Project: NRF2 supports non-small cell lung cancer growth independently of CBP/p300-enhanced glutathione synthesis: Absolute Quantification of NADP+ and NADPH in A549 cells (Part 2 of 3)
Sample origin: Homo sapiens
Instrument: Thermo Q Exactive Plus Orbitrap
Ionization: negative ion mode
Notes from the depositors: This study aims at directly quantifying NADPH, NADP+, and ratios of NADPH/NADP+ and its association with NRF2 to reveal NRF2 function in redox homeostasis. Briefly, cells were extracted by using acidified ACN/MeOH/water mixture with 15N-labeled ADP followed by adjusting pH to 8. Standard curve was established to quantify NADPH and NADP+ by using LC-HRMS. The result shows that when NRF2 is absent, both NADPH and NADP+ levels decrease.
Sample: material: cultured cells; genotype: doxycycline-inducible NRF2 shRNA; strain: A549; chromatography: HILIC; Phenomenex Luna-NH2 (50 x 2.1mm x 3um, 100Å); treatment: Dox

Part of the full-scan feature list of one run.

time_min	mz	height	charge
8.60	156.944	1.0e6	-
8.60	136.992	8.0e4	-
8.62	60.017	1.8e6	1
8.62	73.030	4.0e5	-
8.63	132.982	3.9e5	-
8.64	172.951	8.6e4	-
8.64	60.017	1.8e6	-
8.66	175.043	1.1e6	-
8.66	155.947	1.7e6	-
8.66	76.970	2.6e5	-
8.67	60.017	1.9e6	-
8.67	127.002	1.7e6	-
8.67	83.025	2.1e5	-
8.67	172.966	7.4e4	-
8.68	94.981	1.1e6	-
8.68	61.989	1.0e6	-
8.68	76.970	3.1e5	-
8.69	175.043	1.1e6	-
8.70	94.981	1.0e6	-
8.70	154.941	1.1e5	-
8.70	60.017	1.7e6	-
8.70	172.951	8.2e4	-
8.71	154.956	9.1e4	-
8.72	154.943	1.1e5	-
8.72	76.970	2.9e5	-
8.73	142.021	1.5e6	-
8.73	83.025	1.9e5	-
8.74	73.030	4.2e5	-
8.74	116.929	1.8e5	-
8.76	142.021	1.6e6	-
8.76	76.970	3.1e5	-
8.76	155.947	1.6e6	-
8.76	173.958	1.1e6	-
8.78	60.017	1.8e6	-
8.78	82.954	2.0e5	-
8.78	83.025	2.0e5	-
8.79	94.981	1.1e6	-
8.79	76.970	2.9e5	-
8.79	116.929	1.9e5	-
8.81	172.951	7.7e4	-
8.81	61.021	7.5e4	-
8.82	73.030	4.2e5	-
8.84	94.981	1.0e6	-
8.85	155.947	1.6e6	-
8.85	83.025	2.1e5	-
8.87	132.982	4.6e5	-
8.87	60.017	1.9e6	-
8.87	76.970	2.9e5	-
8.88	142.021	1.6e6	-
8.88	94.981	1.1e6	-
8.90	60.017	1.8e6	1
8.90	172.951	8.0e4	-
8.92	155.947	1.5e6	-
8.92	156.944	1.0e6	-
8.93	94.981	1.0e6	-
8.93	83.025	1.9e5	-
8.94	132.982	4.2e5	-
8.95	155.947	1.5e6	-
8.95	175.043	1.1e6	-
8.95	76.970	3.0e5	-
8.95	82.954	1.9e5	-
8.96	60.017	1.7e6	-
8.98	156.944	9.7e5	-
8.99	116.929	1.9e5	-
9.00	94.981	1.1e6	-
9.00	73.030	4.1e5	-
9.00	173.958	1.1e6	-
9.00	175.043	1.1e6	-
9.00	76.970	2.9e5	-
9.00	172.951	8.8e4	-
9.01	60.017	1.9e6	-
9.01	127.002	1.7e6	-
9.02	83.025	2.0e5	-
9.03	68.996	1.1e5	-
9.04	60.017	1.9e6	-
9.04	94.981	1.0e6	-
9.05	99.007	2.1e5	-
9.06	61.021	6.8e4	-
9.06	155.947	1.6e6	-
9.09	60.017	1.7e6	-
9.09	132.982	4.3e5	-
9.09	76.970	3.1e5	-
9.12	73.030	4.4e5	-
9.12	155.002	3.7e5	-
9.13	175.043	1.1e6	-
9.13	94.981	1.1e6	-
9.13	172.951	8.1e4	-
9.13	60.017	1.9e6	-
9.14	156.944	1.1e6	-
9.15	73.030	4.2e5	-
9.15	173.958	1.1e6	-
9.15	76.970	2.9e5	-
9.15	172.966	8.1e4	-
9.17	142.021	1.6e6	-
9.17	155.947	1.5e6	-
9.19	141.012	2.5e5	-
9.19	216.989	1.2e5	-
9.20	142.021	1.6e6	-
9.21	172.952	9.4e4	-
9.21	175.043	1.1e6	-
9.22	76.970	2.7e5	-
9.23	60.017	1.9e6	1
9.23	155.947	1.6e6	-
9.24	61.018	2.0e6	-
9.24	127.002	1.7e6	-
9.24	94.981	1.1e6	-
9.24	132.982	4.5e5	-
9.27	127.002	1.6e6	-
9.27	94.981	1.1e6	-
9.28	132.982	4.1e5	-
9.28	83.025	2.0e5	-
9.28	76.970	3.0e5	-
9.29	60.017	1.8e6	-
9.30	60.017	1.9e6	-
9.31	99.007	1.9e5	-
9.31	127.002	1.6e6	-
9.32	175.043	1.1e6	-
9.33	73.030	4.1e5	-
9.33	68.996	1.1e5	-
9.34	132.982	4.2e5	-
9.34	76.970	2.9e5	-
9.35	60.017	1.9e6	-
9.35	155.947	1.6e6	-
9.36	155.002	3.7e5	-
9.37	60.017	1.9e6	-
9.37	94.981	1.1e6	-
9.38	83.025	2.0e5	-
9.39	61.018	1.9e6	-
9.39	60.017	1.9e6	1
9.39	175.043	1.1e6	-
9.39	73.030	4.0e5	-
9.40	94.981	1.1e6	-
9.40	61.989	1.0e6	-
9.40	132.982	4.6e5	-
9.40	76.970	3.0e5	-
9.40	99.007	2.2e5	-
9.40	172.952	6.8e4	-
9.43	142.021	1.5e6	-
9.43	96.970	9.1e4	-
9.44	127.002	1.7e6	-
9.44	132.982	4.4e5	-
9.44	172.951	7.6e4	-
9.45	60.017	1.7e6	-
9.45	175.043	1.1e6	-
9.45	156.944	1.1e6	-
9.45	73.030	4.1e5	-
9.45	83.025	2.1e5	-
9.45	172.951	8.2e4	-
9.45	155.947	1.6e6	-
9.45	94.981	1.1e6	-
9.45	365.556	8.9e4	-
9.47	116.929	2.0e5	-
9.48	217.014	2.8e5	-
9.48	173.958	1.1e6	-
9.50	60.017	1.9e6	1
9.50	127.002	1.7e6	-
9.50	175.043	1.1e6	-
9.50	83.025	1.9e5	-
9.51	76.970	2.8e5	-
9.52	94.981	1.0e6	-
9.52	60.017	1.9e6	-
9.52	132.982	4.5e5	-
9.54	132.982	4.0e5	-
9.54	172.951	7.7e4	-
9.56	60.017	1.7e6	1
9.56	155.947	1.5e6	-
9.56	94.981	1.1e6	-
9.56	73.030	4.2e5	-
9.56	154.942	1.1e5	-
9.57	60.017	1.8e6	1
9.57	375.997	1.3e5	-
9.57	216.989	1.1e5	-
9.57	359.015	7.1e4	-
9.57	156.944	1.0e6	-
9.57	132.982	4.5e5	-
9.58	60.017	1.9e6	-
9.58	141.012	2.7e5	-
9.58	83.025	1.8e5	-
9.58	155.002	3.7e5	-
9.60	142.021	1.6e6	-
9.60	60.017	1.7e6	1
9.60	132.982	4.2e5	-
9.61	94.981	1.0e6	-
9.62	127.002	1.7e6	-
9.62	175.043	1.1e6	-
9.63	173.958	1.0e6	-
9.63	61.989	9.8e5	-
9.64	76.970	3.0e5	-
9.64	83.025	2.0e5	-
9.65	172.951	8.5e4	-
9.66	132.982	4.1e5	1
9.66	76.970	3.0e5	-
9.67	99.007	2.0e5	-
9.68	175.043	1.1e6	-
9.68	61.989	1.0e6	-
9.68	116.929	2.0e5	-
9.68	82.954	1.7e5	-
9.68	83.025	2.0e5	-
9.69	60.017	1.9e6	-
9.69	116.929	1.8e5	-
